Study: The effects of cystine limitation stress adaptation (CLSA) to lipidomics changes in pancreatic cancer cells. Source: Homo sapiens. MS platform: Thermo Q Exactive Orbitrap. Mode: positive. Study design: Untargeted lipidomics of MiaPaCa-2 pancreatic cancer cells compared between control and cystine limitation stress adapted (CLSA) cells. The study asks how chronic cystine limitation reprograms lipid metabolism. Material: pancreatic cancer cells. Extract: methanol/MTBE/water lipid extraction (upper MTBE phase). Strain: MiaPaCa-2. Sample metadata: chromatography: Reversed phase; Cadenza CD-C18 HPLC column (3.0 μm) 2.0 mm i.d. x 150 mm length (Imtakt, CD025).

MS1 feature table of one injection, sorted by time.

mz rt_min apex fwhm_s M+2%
792.5544 18.76 2.2e7 16 17
740.5229 18.78 1.0e8 10 14
792.5901 18.84 2.7e8 10 15
716.5230 18.84 1.0e8 10 11
836.5441 18.84 3.1e7 8 13
834.6012 18.84 1.3e7 12 22
796.5841 18.84 7.7e6 15 19
690.5072 18.89 7.2e7 11 11
774.5436 18.89 3.2e7 11 -
720.5542 18.92 4.2e7 14 13
748.5280 18.97 1.6e8 12 13
700.5726 18.97 1.1e8 12 12
808.5853 18.97 2.6e7 12 -
810.6010 19.00 2.1e8 12 14
766.5746 19.04 1.5e8 9 15
822.6006 19.04 2.2e7 11 18
784.5853 19.08 3.6e8 13 13
742.5390 19.08 7.7e7 11 11
880.5912 19.08 3.6e7 13 14
742.5742 19.08 9.6e6 13 -
854.5756 19.11 3.0e7 15 16
669.3346 19.15 6.8e7 8 -
776.5590 19.15 1.7e7 15 11
772.5854 19.18 2.5e8 12 13
904.5915 19.18 1.1e8 11 17
733.5576 19.18 3.5e7 13 -
690.5436 19.18 3.3e7 11 -
716.5593 19.18 2.9e7 11 -
705.5910 19.22 6.9e7 10 9
796.5841 19.22 1.1e7 11 -
746.5699 19.26 4.9e8 14 12
820.6218 19.26 4.5e7 12 15
788.5441 19.29 1.3e7 15 13
720.5542 19.32 1.8e8 9 11
766.5609 19.32 3.2e7 11 -
860.6166 19.35 7.5e6 11 -
768.5904 19.38 6.1e8 10 14
794.6060 19.38 2.1e8 20 14
762.5281 19.38 2.5e7 16 12
838.5596 19.38 1.8e7 12 17
745.5940 19.38 1.5e7 14 -
836.6161 19.43 5.9e7 15 16
798.6007 19.43 3.4e7 13 14
766.5363 19.43 6.7e6 9 -
692.5593 19.49 2.3e8 10 10
742.5747 19.49 2.7e7 10 -
768.5557 19.49 2.0e7 12 -
776.5592 19.49 1.3e7 12 -
718.5747 19.53 3.0e8 18 12
810.6011 19.53 1.6e8 12 14
717.5910 19.53 2.0e7 10 -
724.5279 19.56 2.8e8 12 12
834.6010 19.56 7.4e7 11 -
750.5436 19.60 1.3e8 26 -
770.6060 19.64 8.7e7 10 9
784.5850 19.64 3.1e7 12 -
730.5389 19.69 3.2e7 11 -
186.2218 19.69 2.7e7 72 -
754.5379 19.69 1.4e7 13 13
880.5912 19.69 9.5e6 13 14
806.6059 19.69 9.4e6 11 -
704.5590 19.69 7.0e6 13 -
778.5748 19.73 4.8e7 11 15
704.5232 19.73 1.8e7 13 11
674.5124 19.73 1.6e7 11 -
744.5906 19.78 4.0e8 10 12
824.6163 19.78 9.4e6 16 16
734.5700 19.81 4.5e7 11 12
788.5454 19.81 1.1e7 15 -
782.6065 19.81 9.9e6 16 -
820.6220 19.81 8.5e6 13 -
862.6323 19.86 1.1e7 12 -
726.5437 19.91 1.5e8 14 12
752.5593 19.91 1.3e8 23 13
538.5200 19.91 1.0e8 10 8
794.5680 19.91 1.0e7 16 16
796.6209 19.93 1.2e7 11 -
786.6010 19.96 1.0e9 15 14
810.6009 20.04 6.0e7 9 -
792.5539 20.04 3.0e7 9 -
906.6061 20.04 7.6e6 9 -
768.5547 20.04 7.2e6 11 -
760.5853 20.13 2.1e9 16 12
771.6093 20.16 1.1e7 22 -
734.5698 20.25 1.2e9 10 12
812.6165 20.25 4.9e7 17 15
782.6054 20.25 6.5e6 10 -
794.6058 20.25 6.4e6 10 -
718.5746 20.29 7.7e6 13 -
732.5893 20.32 4.7e7 9 -
770.6058 20.32 2.0e7 22 -
537.5358 20.32 1.6e7 9 -
702.5440 20.32 1.5e7 9 -
726.5435 20.32 1.4e7 9 14
740.5584 20.32 7.3e6 12 -
932.6225 20.36 9.8e6 11 -
706.5750 20.41 8.7e7 10 12
822.6372 20.41 2.7e7 12 13
890.6567 20.41 9.7e6 10 -
738.5437 20.41 8.0e6 10 -
786.6010 20.46 3.2e8 14 13
744.5542 20.46 2.2e8 18 13
731.6067 20.46 1.6e8 12 10
768.5541 20.52 2.1e8 12 13
840.5753 20.52 8.5e6 12 -
796.6215 20.55 1.3e8 10 15
794.5697 20.55 4.7e7 12 14
820.6217 20.55 3.0e7 11 -
718.5385 20.65 3.9e8 11 11
748.5855 20.65 8.6e7 12 13
728.5592 20.65 1.1e7 18 12
771.5686 20.65 8.3e6 19 -
758.6051 20.65 8.2e6 13 -
779.5776 20.65 7.4e6 10 -
776.5594 20.69 2.9e7 13 -
692.5230 20.69 1.8e7 13 9
634.5409 20.69 8.1e6 13 -
660.5566 20.69 7.6e6 17 16
752.5594 20.74 8.8e7 11 -
770.6058 20.74 4.8e7 13 -
822.6369 20.74 2.2e7 15 17
864.6479 20.74 1.6e7 13 16
740.5593 20.74 1.2e7 11 -
809.6539 20.74 7.8e6 13 -
766.5750 20.74 7.2e6 13 -
800.6167 20.78 1.9e8 13 14
838.6323 20.78 4.3e7 13 13
794.6063 20.78 3.2e7 11 -
728.6040 20.78 1.7e7 11 -
812.6166 20.83 7.9e7 13 14
610.5409 20.83 3.5e7 14 9
780.5903 20.83 2.6e7 14 14
758.2223 20.83 1.1e7 10 48
774.6008 20.87 2.4e8 16 12
697.3659 20.87 7.5e7 14 9
882.6071 20.87 3.5e7 17 17
744.5906 20.91 1.9e8 14 -
744.5546 20.91 7.9e7 14 11
584.5253 20.91 4.8e7 13 9
721.5914 20.91 6.5e6 13 -
772.6217 21.02 1.2e8 14 -
778.5750 21.02 2.7e7 12 -
794.5916 21.02 2.0e7 10 12
558.5097 21.02 2.0e7 12 -
754.5747 21.05 1.5e8 14 13
718.5749 21.05 1.1e8 14 -
790.5596 21.08 8.4e7 13 11
796.6217 21.11 9.7e7 11 17
748.5843 21.11 3.9e7 9 13
822.6372 21.11 2.7e7 11 15
636.5566 21.11 8.6e6 14 -
746.6061 21.17 8.8e8 15 12
838.6319 21.20 2.4e7 12 16
610.5408 21.20 1.8e7 12 9
770.5696 21.23 3.8e7 11 15
758.5697 21.23 1.6e7 14 -
752.5589 21.27 7.1e7 10 -
778.5747 21.27 2.3e7 10 -
728.5589 21.27 1.7e7 14 -
720.5904 21.34 8.9e8 12 11
702.5437 21.38 1.1e8 14 -
812.6159 21.38 7.5e6 13 -
732.5542 21.44 4.5e7 12 13
730.5748 21.48 3.5e7 15 24
780.5906 21.53 6.2e7 14 13
772.6216 21.53 5.1e7 22 15
814.6322 21.59 3.2e8 14 15
754.5749 21.59 1.0e8 11 14
644.5617 21.59 1.5e7 11 -
762.6003 21.59 9.8e6 14 10
676.5279 21.59 6.8e6 14 -
796.5854 21.64 4.6e7 11 14
704.5592 21.67 1.3e8 17 11
566.5510 21.77 2.7e7 11 -
734.6059 21.77 1.8e7 13 13
840.6476 21.77 1.3e7 15 21
770.5697 21.77 1.0e7 13 -
678.5436 21.82 1.3e7 12 -
598.5409 21.82 8.3e6 13 -
788.6164 21.86 8.9e8 19 13
785.6535 21.86 2.1e7 17 9
824.6526 21.88 3.8e7 13 16
798.6369 21.88 2.1e7 13 15
760.6211 21.94 2.0e7 23 -
762.6009 21.99 5.2e8 11 13
730.5751 21.99 8.8e6 13 -
811.6689 22.04 6.2e7 26 16
772.5854 22.04 4.1e7 14 16
780.5907 22.04 7.3e6 13 -
832.2406 22.09 8.1e6 16 -
646.5773 22.20 4.4e7 12 11
565.5671 22.20 3.2e7 12 6
666.6876 22.20 2.1e7 12 -
620.5617 22.20 1.7e7 12 -
730.6713 22.20 1.3e7 12 11
848.6531 22.20 7.7e6 15 -
652.6718 22.20 7.7e6 12 -
624.6412 22.20 6.2e6 12 -
734.6063 22.25 2.6e7 15 12
759.6376 22.25 2.4e7 15 12
785.6535 22.25 1.8e7 15 -
866.6637 22.25 6.5e6 18 22
746.5699 22.30 3.7e8 15 12
824.6531 22.30 2.1e7 15 14
847.6905 22.30 6.3e6 18 -
828.6482 22.39 1.5e7 12 18
782.6058 22.39 1.4e7 15 -
756.5906 22.39 1.2e7 12 12
776.6166 22.39 9.1e6 12 11
720.5544 22.45 1.8e7 13 -
780.5906 22.45 1.4e7 13 -
850.6682 22.45 6.9e6 13 -
638.5723 22.50 5.3e7 17 10
586.5411 22.50 1.6e7 13 -
662.5723 22.50 1.4e7 13 -
802.6320 22.50 1.2e7 28 -
722.6662 22.50 1.2e7 13 14
725.3972 22.56 8.0e7 13 8
809.4912 22.56 1.8e7 13 -
767.4445 22.56 7.8e6 13 -
612.5565 22.67 2.1e8 12 9
696.6503 22.67 5.7e7 15 11
654.6037 22.67 2.3e7 15 -
772.6215 22.67 1.7e7 18 -
668.6191 22.67 1.7e7 15 -
682.6347 22.67 1.5e7 15 16
803.6357 22.67 6.2e6 28 -
799.6691 22.72 5.8e7 15 -
782.6062 22.72 5.5e7 12 13
850.6685 22.76 8.5e6 15 -
824.6529 22.81 1.4e7 15 -
786.6010 22.81 6.2e6 15 -
586.5410 22.86 1.3e8 12 9
670.6348 22.86 5.1e7 12 12
628.5880 22.86 1.9e7 12 -
642.6036 22.86 1.4e7 12 -
656.6192 22.86 1.3e7 12 -
746.6057 22.86 9.4e6 12 -
144.1748 22.86 7.6e6 38 -
313.2726 22.86 6.6e6 25 -
1155.0487 22.86 6.2e6 9 -
774.6373 22.97 9.4e7 21 13
800.6515 22.97 1.1e7 20 12
144.1748 23.02 8.4e6 52 -
748.6218 23.13 1.9e8 13 12
730.5751 23.13 1.7e7 17 -
760.5854 23.13 6.3e6 23 -
1134.7881 23.19 1.2e7 13 24
1151.8151 23.19 9.3e6 13 27
842.6637 23.24 1.8e7 20 19
646.6138 23.30 1.2e7 20 10
732.5905 23.35 3.2e7 20 11
816.6480 23.41 2.3e7 24 16
732.6862 23.41 7.6e6 13 -
972.7350 23.46 6.8e7 13 21
648.5930 23.46 1.8e7 13 -
813.6846 23.59 6.3e8 13 16
706.5747 23.59 9.3e6 12 13
835.6666 23.59 8.8e6 16 12
800.6170 23.64 1.7e7 13 15
839.7010 23.73 6.8e6 20 19
790.6323 23.78 9.3e6 21 12
810.6824 23.89 8.7e7 12 14
946.7198 23.89 1.4e7 12 18
911.8032 23.89 6.9e6 12 26
774.6015 23.99 9.9e6 19 11
144.1748 23.99 8.5e6 45 -
787.6693 24.04 8.6e7 15 15
634.6140 24.10 6.6e6 13 -
598.5774 24.15 2.6e7 16 10
682.6712 24.15 1.6e7 13 12
694.7188 24.15 1.2e7 13 11
593.5984 24.15 9.9e6 13 -
878.7001 24.15 7.6e6 16 20
640.6245 24.15 6.2e6 13 -
614.5722 24.31 5.9e7 13 10
753.4285 24.31 4.6e7 13 -
784.6665 24.31 2.2e7 13 12
837.5226 24.31 1.8e7 16 14
815.7005 24.31 1.0e7 13 13
579.5329 24.31 6.3e6 10 -
698.6661 24.37 1.8e7 17 13
656.6194 24.37 6.1e6 17 -
572.5618 24.42 3.8e7 13 8
656.6555 24.42 2.6e7 13 12
555.5352 24.42 1.9e7 13 -
614.6089 24.42 9.0e6 13 -
628.6242 24.42 7.6e6 13 -
642.6396 24.42 7.4e6 13 -
640.5879 24.48 2.9e7 20 10
827.7006 24.48 1.5e7 13 -
724.6820 24.48 1.4e7 16 16
852.6847 24.48 7.1e6 15 -
614.5724 24.68 4.5e7 12 9
698.6664 24.68 2.5e7 12 15
802.6685 24.68 1.2e7 25 15
656.6199 24.68 7.3e6 12 -
670.6351 24.68 6.7e6 12 -
684.6507 24.68 6.2e6 12 -
801.6850 24.90 2.8e7 13 12
870.6952 24.90 1.5e7 16 16
776.6532 24.90 1.3e7 16 13
735.7344 24.94 1.1e7 13 16
707.7038 24.94 1.1e7 13 16
630.6171 24.94 6.2e6 13 -
648.6294 24.97 1.2e8 13 11
749.7499 24.97 3.4e7 13 16
844.6793 24.97 1.2e7 16 20
721.7186 24.97 8.6e6 13 -
670.6113 24.97 6.2e6 13 5
144.1748 25.01 9.5e6 64 -
760.6214 25.01 6.4e6 23 15
798.6820 25.12 8.9e6 13 -
1000.7665 25.12 7.3e6 13 -
1136.8035 25.23 9.2e6 12 27
1153.8307 25.23 6.6e6 12 27
841.7160 25.28 2.7e7 12 16
828.6481 25.28 1.9e7 16 17
648.6293 25.28 1.6e7 12 12
622.6136 25.32 3.4e7 12 9
723.7341 25.32 1.0e7 12 16
974.7508 25.49 6.6e7 13 20
838.7138 25.49 1.1e7 13 -
802.6326 25.54 1.6e7 13 11
815.7004 25.60 2.9e8 16 15
836.6917 25.65 1.8e7 12 -
662.6451 25.69 7.1e6 12 -
812.6979 25.80 1.2e8 12 15
781.4599 25.80 3.6e7 9 -
865.5538 25.80 1.7e7 12 -
913.8183 25.80 6.8e6 12 -
834.6796 25.80 6.3e6 12 -
642.6035 25.90 2.1e8 12 11
726.6976 25.90 6.2e7 12 14
684.6507 25.90 2.5e7 12 11
607.5638 25.90 2.0e7 12 -
712.6819 25.90 1.7e7 12 13
698.6663 25.90 1.7e7 12 13
830.6991 25.90 1.5e7 19 15
1267.1729 25.90 1.1e7 9 -
144.1748 25.90 7.6e6 16 -
383.3309 25.95 2.6e7 12 -
636.6293 25.95 1.6e7 12 -
600.5929 26.01 1.6e7 13 -
684.6863 26.01 9.6e6 13 -
186.2218 26.12 5.5e7 343 -
898.7258 26.17 1.9e7 13 17
804.6840 26.17 1.1e7 13 15
829.7159 26.17 1.0e7 12 -
872.7102 26.23 2.3e7 19 17
676.6603 26.28 2.1e7 12 13
777.7808 26.28 8.7e6 12 -
144.1747 26.32 9.8e6 35 -
856.6791 26.38 1.7e7 11 16
962.8377 26.38 1.2e7 11 25
878.7443 26.38 1.2e7 11 16
948.8209 26.38 6.1e6 11 -
650.6446 26.47 1.8e8 13 12
751.7649 26.47 3.5e7 13 17
936.8220 26.47 2.8e7 10 22
852.7287 26.47 2.8e7 10 18
922.8060 26.47 1.3e7 10 18
894.7754 26.47 1.3e7 10 -
709.7189 26.47 1.0e7 13 15
632.6326 26.47 1.0e7 13 -
908.7907 26.47 9.2e6 13 -
737.7493 26.51 1.1e7 13 14
723.7336 26.51 7.5e6 13 -
1002.7815 26.51 6.5e6 10 18
830.6633 26.54 3.9e7 13 16
866.7806 26.54 7.1e6 10 -
910.8056 26.59 1.4e7 13 20
826.7131 26.59 1.3e7 13 18
843.7315 26.63 1.4e7 12 -
144.1747 26.63 9.6e6 18 -
187.2251 26.63 7.6e6 337 -
840.7287 26.74 9.5e6 10 -
809.4908 26.80 2.7e7 12 -
893.5846 26.80 2.1e7 10 -
158.1904 26.85 6.8e6 250 -
664.6603 26.89 1.0e7 9 -
670.6346 26.89 7.3e6 12 -
383.3308 26.95 7.7e6 11 -
900.7418 27.08 1.2e7 14 18
868.7390 27.08 9.7e6 22 -
842.7235 27.08 7.4e6 14 -
880.7181 27.12 1.3e8 8 22
964.8110 27.12 4.3e7 8 -
922.7655 27.12 1.6e7 8 -
966.8177 27.12 1.1e7 8 -
678.6760 27.18 1.4e7 9 -
874.7263 27.18 8.1e6 11 -
792.7075 27.23 4.0e7 11 15
876.8013 27.23 2.3e7 14 16
902.8169 27.23 1.7e7 17 -
970.7860 27.23 1.2e7 11 -
144.1748 27.23 1.0e7 46 -
862.7850 27.23 7.9e6 14 -
818.7232 27.27 3.5e7 14 15
766.6919 27.27 2.9e7 11 -
